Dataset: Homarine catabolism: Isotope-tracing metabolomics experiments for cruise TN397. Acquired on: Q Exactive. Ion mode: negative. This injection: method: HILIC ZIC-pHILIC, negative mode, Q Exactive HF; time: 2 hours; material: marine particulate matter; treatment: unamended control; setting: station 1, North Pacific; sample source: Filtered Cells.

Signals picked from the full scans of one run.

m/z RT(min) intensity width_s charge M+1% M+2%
61.0365 7.62 1.4e5 27 - - -
226.9387 7.62 7.0e4 13 - - -
110.0237 7.62 7.0e4 13 - - -
66.0085 7.64 5.3e5 10 - - -
157.0512 7.64 4.5e5 18 - - -
175.0619 7.64 3.5e5 13 - - -
149.0460 7.64 2.9e5 8 - - -
146.0715 7.64 2.7e5 25 - - -
173.0826 7.64 2.1e5 11 - - -
172.0621 7.64 1.9e5 12 - - -
98.0349 7.64 1.5e5 11 - - -
108.0386 7.64 1.2e5 5 - - -
160.0621 7.64 1.2e5 16 - - -
84.0273 7.64 1.0e5 10 - - -
185.0825 7.64 9.6e4 8 - - -
303.8867 7.64 9.1e4 9 - - -
225.0891 7.64 8.4e4 13 - - -
96.9106 7.64 7.3e4 11 - - -
114.9352 7.64 7.2e4 10 - - -
167.0569 7.65 1.9e5 416 - - -
301.8890 7.65 9.7e4 6 - - -
101.0233 7.65 6.0e4 11 - - -
76.9869 7.67 5.3e5 9 - - -
138.0301 7.67 8.8e4 9 - - -
152.0457 7.67 7.8e4 10 - - -
78.9049 7.68 8.7e4 40 - - -
162.8403 7.68 6.1e4 49 - - -
87.0188 7.70 1.1e5 9 - - -
115.0390 7.70 1.0e5 34 - - -
155.0012 7.71 2.4e5 9 - - -
178.8435 7.71 1.5e5 44 - - -
80.9022 7.73 1.1e5 32 - - -
141.0006 7.73 9.5e4 50 - - -
61.0271 7.75 1.3e5 24 - - -
90.9702 7.75 1.1e5 70 - - -
235.1212 7.75 6.8e4 12 - - -
264.7367 7.76 8.5e4 8 - - -
129.0911 7.76 7.6e4 49 - - -
208.1101 7.78 3.7e5 19 2 33 -
172.0622 7.78 1.6e5 7 - - -
180.8415 7.78 1.5e5 36 - - -
174.0776 7.78 5.2e4 9 - - -
158.8443 7.79 9.3e4 31 - - -
184.8224 7.81 1.5e5 43 - - -
180.8264 7.81 1.3e5 13 - - -
61.0272 7.81 1.1e5 32 - - -
63.9994 7.81 1.1e5 39 - - -
117.0911 7.81 5.4e4 16 - - -
100.9845 7.82 9.7e4 25 - - -
262.7388 7.82 8.5e4 5 - - -
332.8598 7.82 8.3e4 33 - - -
78.8807 7.84 1.5e5 42 - - -
61.0360 7.84 1.3e5 33 - - -
80.9535 7.84 1.2e5 28 - - -
78.9542 7.84 1.0e5 21 - - -
182.8244 7.85 2.5e5 65 - - -
160.8423 7.85 1.7e5 32 - - -
214.0802 7.85 1.3e5 21 - - -
290.0072 7.85 1.2e5 15 - - -
157.0114 7.85 9.2e4 28 - - -
78.9051 7.85 7.5e4 9 - - -
417.2285 7.89 8.3e4 19 - - -
119.0604 7.89 8.1e4 18 - - -
202.0732 7.89 7.7e4 8 - - -
119.0241 7.89 6.8e4 6 - - -
96.9763 7.92 4.9e5 185 - - -
76.9869 7.92 3.8e5 4 - - -
94.9127 7.92 8.1e4 19 - - -
255.8817 7.92 7.1e4 29 - - -
79.9562 7.92 7.0e4 9 - - -
301.8888 7.93 2.1e5 5 - - -
303.8866 7.93 2.1e5 4 - - -
96.9106 7.93 9.0e4 18 - - -
135.0303 7.93 6.5e4 24 - - -
115.0058 7.93 6.3e4 10 - - -
214.0772 7.95 6.7e4 8 - - -
235.1214 7.95 6.2e4 12 - - -
256.8792 7.95 5.2e4 10 - - -
101.0597 7.98 2.1e5 194 - - -
139.0157 7.98 9.1e4 15 - - -
77.9685 7.98 7.2e4 43 - - -
95.0603 7.98 6.2e4 14 - - -
108.0386 7.98 6.0e4 5 - - -
195.9975 7.99 9.3e4 16 - - -
197.9955 7.99 8.7e4 15 - - -
100.0029 7.99 6.8e4 28 - - -
178.0715 8.01 3.5e5 14 - - -
208.6120 8.01 5.9e4 10 - - -
102.0549 8.02 2.3e5 192 - - -
162.0778 8.02 1.0e5 53 - - -
277.9223 8.02 8.1e4 16 - - -
112.0141 8.02 7.8e4 10 - - -
116.0707 8.04 3.1e5 14 - - -
74.9926 8.04 1.2e5 47 - - -
105.0183 8.04 5.1e4 9 - - -
185.9490 8.04 5.1e4 14 - - -
170.9962 8.04 4.9e4 7 - - -
98.9657 8.06 4.8e5 10 - - -
138.0188 8.06 9.4e4 34 - - -
110.0237 8.06 6.7e4 7 - - -
78.9551 8.06 6.4e4 9 - - -
211.9122 8.06 5.7e4 10 - - -
94.9307 8.06 5.7e4 8 - - -
114.9352 8.07 5.1e4 10 - - -
249.1783 8.09 5.4e4 5 - - -
124.0474 8.09 4.9e4 7 - - -
267.0738 8.10 6.4e4 20 - - -
154.0865 8.10 6.2e4 26 - - -
358.8739 8.10 5.9e4 14 - - -
356.8757 8.10 5.4e4 11 - - -
256.8792 8.12 5.0e4 21 - - -
61.0007 8.13 5.2e5 21 - - -
76.0029 8.13 1.0e5 19 - - -
61.0368 8.15 7.8e4 43 - - -
330.8618 8.15 5.6e4 16 - - -
101.0345 8.15 5.3e4 37 - - -
91.0389 8.16 4.8e4 34 - - -
218.8959 8.18 8.3e4 47 - - -
78.9657 8.18 7.4e4 21 - - -
82.9598 8.18 4.9e4 20 - - -
176.9041 8.20 1.4e5 25 - - -
95.0603 8.23 5.0e4 13 - - -
146.0544 8.23 4.6e4 6 - - -
200.0938 8.24 5.4e4 9 - - -
116.9275 8.24 4.8e4 21 - - -
158.8443 8.26 5.8e4 17 - - -
190.0731 8.26 5.1e4 5 - - -
84.0273 8.26 4.8e4 7 - - -
174.9062 8.27 1.2e5 26 - - -
135.9700 8.30 6.6e4 39 - - -
94.9239 8.32 1.4e5 9 - - -
138.8744 8.32 8.3e4 34 - - -
148.0508 8.35 5.4e5 5 - - -
118.0400 8.35 5.3e5 4 - - -
66.0085 8.35 5.2e5 5 - - -
159.0669 8.35 4.2e5 4 - - -
157.0512 8.35 4.1e5 4 - - -
124.0506 8.35 3.9e5 6 - - -
175.0619 8.35 3.9e5 4 - - -
90.0086 8.35 3.8e5 3 - - -
147.0667 8.35 3.4e5 5 - - -
108.0192 8.35 3.3e5 5 - - -
135.0667 8.35 2.8e5 5 - - -
149.0461 8.35 2.7e5 4 - - -
84.0192 8.35 2.7e5 6 - - -
189.0777 8.35 2.5e5 6 - - -
177.0777 8.35 2.4e5 5 - - -
162.0666 8.35 2.3e5 5 - - -
179.0567 8.35 2.2e5 7 - - -
108.0557 8.35 2.2e5 4 - - -
138.0664 8.35 2.2e5 9 - - -
160.0621 8.35 2.1e5 4 - - -
111.0189 8.35 2.0e5 25 - - -
172.0622 8.35 2.0e5 5 - - -
173.0826 8.35 2.0e5 6 - - -
119.0241 8.35 1.8e5 5 - - -
202.0730 8.35 1.7e5 4 - - -
146.0715 8.35 1.7e5 5 - - -
187.0619 8.35 1.7e5 5 - - -
161.0457 8.35 1.6e5 7 - - -
198.0781 8.35 1.5e5 12 - - -
184.0623 8.35 1.5e5 4 - - -
178.0616 8.35 1.4e5 9 - - -
140.0457 8.35 1.4e5 4 - - -
164.0458 8.35 1.3e5 7 - - -
151.0618 8.35 1.3e5 8 - - -
135.0555 8.35 1.2e5 4 - - -
126.0299 8.35 1.1e5 4 - - -
137.0460 8.35 1.1e5 5 - - -
94.0400 8.35 1.1e5 7 - - -
133.0398 8.35 1.1e5 6 - - -
123.0190 8.35 1.1e5 9 - - -
138.0300 8.35 1.1e5 8 - - -
160.0509 8.35 1.1e5 5 - - -
98.0348 8.35 1.0e5 6 - - -
152.0457 8.35 9.9e4 24 - - -
158.0464 8.35 9.8e4 8 - - -
174.0779 8.35 9.8e4 6 - - -
150.0301 8.35 9.7e4 8 - - -
120.0193 8.35 8.9e4 6 - - -
161.0825 8.35 8.8e4 16 - - -
123.0666 8.35 8.2e4 28 - - -
139.0504 8.35 8.1e4 10 - - -
201.0778 8.35 7.7e4 6 - - -
148.0621 8.35 7.4e4 29 - - -
183.9509 8.35 7.1e4 11 - - -
185.0826 8.35 7.0e4 33 - - -
188.0931 8.35 5.8e4 12 - - -
242.1040 8.35 5.3e4 17 - - -
156.0559 8.35 4.8e4 19 - - -
239.1065 8.35 4.7e4 29 - - -
88.0029 8.37 9.3e4 66 - - -
182.9295 8.40 1.3e5 22 - - -
155.9104 8.41 2.3e5 30 1 14 70
167.8361 8.41 4.9e4 40 - - -
170.9962 8.43 7.5e4 25 - - -
110.0430 8.43 7.5e4 51 - - -
136.8766 8.46 9.9e4 36 - - -
136.8908 8.46 8.5e4 63 - - -
184.9268 8.48 5.2e4 21 - - -
134.8937 8.49 2.5e5 88 - - -
132.9534 8.49 1.2e5 159 - - -
127.0503 8.51 6.2e4 21 - - -
94.0035 8.51 5.5e4 19 - - -
74.9608 8.51 5.1e4 39 - - -
135.0302 8.51 4.9e4 22 - - -
122.0349 8.52 2.5e5 9 - - -
136.0395 8.54 5.2e4 7 - - -
61.0175 8.55 3.0e5 15 - - -
210.9314 8.57 3.6e5 43 - - -
244.0827 8.57 1.7e5 23 - - -
209.9339 8.57 9.2e4 43 - - -
110.0237 8.57 5.0e4 13 - - -
130.9563 8.58 2.8e5 133 - - -
329.9231 8.58 4.8e4 21 - - -
122.0349 8.60 2.2e5 4 - - -
332.9163 8.62 5.8e4 42 - - -
215.0095 8.62 4.8e4 89 - - -
330.9193 8.63 1.3e5 39 - - -
211.9310 8.63 4.9e4 36 - - -
154.0171 8.66 5.2e4 19 - - -
186.0435 8.68 7.6e4 5 - - -
124.0506 8.69 1.9e5 4 - - -
109.0396 8.71 6.3e5 12 - - -
96.9209 8.71 5.4e4 17 - - -
142.0401 8.71 4.8e4 11 - - -
180.0521 8.74 2.3e5 11 - - -
258.9211 8.74 5.4e4 25 - - -
92.9588 8.74 5.1e4 43 - - -
61.0271 8.74 5.0e4 8 - - -
124.0506 8.76 1.8e5 16 - - -
61.0173 8.79 3.7e5 7 - - -
312.9088 8.79 8.6e4 35 - - -
92.9269 8.80 4.8e5 32 - - -
247.0608 8.80 7.3e4 71 - - -
61.0270 8.85 5.2e4 22 - - -
115.0754 8.86 1.4e5 45 - - -
94.9240 8.89 3.7e5 87 - - -
90.0086 8.89 2.2e5 18 - - -
248.0538 8.91 2.9e5 137 - - -
151.0253 8.91 1.6e5 19 - - -
140.9749 8.91 8.7e4 11 - - -
196.0646 8.92 2.3e5 96 - - -
214.0806 8.92 5.6e4 14 - - -
134.8642 8.94 5.0e4 59 - - -
61.0167 8.96 6.2e5 9 - - -
128.8912 8.96 3.9e5 56 - - -
286.9122 8.96 1.3e5 35 - - -
288.9092 8.96 5.3e4 40 - - -
130.8883 8.97 4.4e5 30 - - -
122.0350 8.97 2.0e5 18 - - -
133.0146 8.97 1.0e5 10 - - -
61.9982 8.97 6.5e4 33 - - -
248.7658 8.97 5.4e4 18 - - -
186.0183 8.99 2.5e5 12 - - -
99.0188 8.99 1.2e5 9 - - -
91.0290 9.00 4.4e5 6 - - -
188.0153 9.03 9.5e4 11 - - -
76.0028 9.03 7.0e4 10 - - -
232.9246 9.03 6.2e4 21 - - -
152.0379 9.03 5.6e4 8 - - -
92.9269 9.05 5.3e5 18 - - -
96.9206 9.05 7.1e4 26 - - -
194.8035 9.05 5.0e4 96 - - -
91.0290 9.08 5.4e5 54 - - -
61.0165 9.12 4.2e5 8 - - -
76.9689 9.14 3.9e5 34 - - -
96.9210 9.14 7.7e4 51 - - -
99.0188 9.20 1.1e5 22 - - -
61.0270 9.20 4.6e4 19 - - -
80.9640 9.25 2.9e5 12 - - -
259.9361 9.28 4.9e4 18 - - -
61.0175 9.31 1.6e5 6 - - -
76.9868 9.37 2.2e5 4 - - -
92.9269 9.39 4.7e5 6 - - -
87.9715 9.45 3.1e5 21 - - -
61.0166 9.49 3.4e5 10 - - -
128.8911 9.52 3.1e5 5 - - -
61.0007 9.57 1.7e5 19 - - -
89.9685 9.59 3.2e5 25 - - -
257.9392 9.59 1.4e5 81 - - -
124.0506 9.62 1.7e5 31 - - -
135.0666 9.62 1.2e5 4 - - -
202.0730 9.62 1.0e5 4 - - -
161.0460 9.62 8.5e4 4 - - -
179.0568 9.62 8.3e4 5 - - -
160.0621 9.62 7.4e4 5 - - -
108.0386 9.62 7.2e4 5 - - -
128.8912 9.63 4.2e5 14 - - -
155.0012 9.63 1.3e5 63 - - -
92.9269 9.65 5.4e5 14 - - -
100.9700 9.68 4.8e4 8 - - -
133.0510 9.74 6.2e5 6 - - -
122.0350 9.74 5.9e5 5 - - -
148.0508 9.74 5.5e5 6 - - -
136.0507 9.74 5.2e5 5 - - -
92.9269 9.74 5.1e5 17 - - -
118.0400 9.74 4.6e5 6 - - -
163.0618 9.74 4.5e5 6 - - -
90.0086 9.74 4.2e5 6 - - -
147.0667 9.74 3.5e5 6 - - -
157.0512 9.74 3.3e5 6 - - -
159.0669 9.74 3.2e5 6 1 8 -
175.0619 9.74 3.0e5 5 - - -
124.0506 9.74 3.0e5 31 - - -
171.0669 9.74 3.0e5 6 - - -
172.0277 9.74 3.0e5 4 - - -
160.0620 9.74 2.6e5 4 - - -
135.0666 9.74 2.5e5 5 - - -
108.0192 9.74 2.3e5 6 - - -
84.0192 9.74 2.2e5 5 - - -
179.0568 9.74 2.2e5 6 - - -
186.0780 9.74 2.1e5 6 - - -
149.0460 9.74 2.0e5 6 - - -
150.0664 9.74 1.8e5 6 - - -
119.0239 9.74 1.7e5 4 - - -
177.0775 9.74 1.7e5 5 - - -
98.0236 9.74 1.7e5 7 - - -
172.0622 9.74 1.6e5 6 - - -
162.0665 9.74 1.6e5 6 - - -
108.0556 9.74 1.6e5 5 - - -
125.0346 9.74 1.5e5 10 - - -
189.0777 9.74 1.4e5 6 - - -
133.0398 9.74 1.4e5 5 - - -
99.0188 9.74 1.4e5 15 - - -
161.0461 9.74 1.4e5 6 - - -
137.0347 9.74 1.4e5 6 - - -
200.0937 9.74 1.4e5 6 - - -
151.0617 9.74 1.3e5 6 - - -
152.0457 9.74 1.3e5 6 - - -
202.0731 9.74 1.3e5 6 - - -
94.0399 9.74 1.3e5 7 - - -
94.0035 9.74 1.3e5 5 - - -
138.0663 9.74 1.2e5 5 - - -
198.0780 9.74 1.2e5 7 - - -
174.0778 9.74 1.2e5 5 - - -
173.0462 9.74 1.1e5 6 - - -
173.0826 9.74 1.1e5 6 - - -
140.0456 9.74 1.1e5 6 - - -
160.0509 9.74 1.0e5 6 - - -
186.0434 9.74 1.0e5 5 - - -
137.0459 9.74 1.0e5 7 - - -
166.0615 9.74 1.0e5 5 - - -
123.0190 9.74 1.0e5 5 - - -
216.0888 9.74 1.0e5 5 - - -
162.0777 9.74 1.0e5 5 - - -
187.0619 9.74 1.0e5 6 - - -
164.0458 9.74 9.9e4 6 - - -
190.0729 9.74 9.8e4 6 - - -
104.0243 9.74 9.4e4 5 - - -
98.0348 9.74 8.8e4 4 - - -
174.0247 9.74 8.8e4 6 - - -
139.0504 9.74 8.7e4 5 - - -
117.0195 9.74 8.7e4 6 - - -
184.0623 9.74 8.6e4 5 - - -
165.0773 9.74 7.9e4 8 - - -
178.0615 9.74 7.3e4 6 - - -
93.0196 9.74 6.7e4 7 - - -
119.0353 9.74 6.7e4 5 - - -
195.0440 9.74 6.7e4 5 - - -
213.0546 9.74 6.6e4 4 - - -
184.0277 9.74 6.5e4 5 - - -
191.0932 9.74 6.4e4 6 - - -
126.0300 9.74 6.4e4 6 - - -
191.0569 9.74 6.4e4 5 - - -
135.0302 9.74 6.0e4 7 - - -
94.0287 9.74 6.0e4 16 - - -
123.0302 9.74 5.4e4 5 - - -
188.0573 9.74 5.2e4 15 - - -
199.0622 9.74 5.1e4 7 - - -
142.0402 9.74 5.0e4 20 - - -
158.0352 9.74 5.0e4 5 - - -
143.0355 9.74 4.8e4 7 - - -
151.0504 9.74 4.8e4 8 - - -
204.0886 9.74 4.8e4 6 - - -
158.0717 9.74 4.7e4 9 - - -
144.8688 9.77 9.8e4 56 - - -
174.0666 9.77 5.1e4 10 - - -
89.9685 9.80 4.1e5 8 - - -
244.0827 9.83 2.0e5 11 - - -
187.0972 9.85 5.7e4 11 - - -
61.0007 9.86 1.4e5 44 - - -
61.0175 9.90 1.2e5 25 - - -
99.0188 9.90 7.7e4 7 - - -
250.0489 9.90 7.1e4 116 - - -
80.9640 9.93 1.8e5 28 - - -
127.9424 9.93 6.0e4 25 - - -
89.9685 9.94 4.7e5 5 - - -
61.0168 9.94 2.5e5 8 - - -
134.0350 10.02 6.1e5 4 - - -
148.0508 10.02 5.8e5 4 1 7 -
118.0400 10.02 5.4e5 4 - - -
122.0350 10.02 5.2e5 4 - - -
90.0086 10.02 5.1e5 4 - - -
92.9269 10.02 5.0e5 5 - - -
120.0557 10.02 4.8e5 5 1 6 -
136.0507 10.02 4.5e5 5 - - -
163.0618 10.02 3.7e5 4 - - -
157.0512 10.02 3.7e5 5 - - -
171.0670 10.02 3.5e5 4 - - -
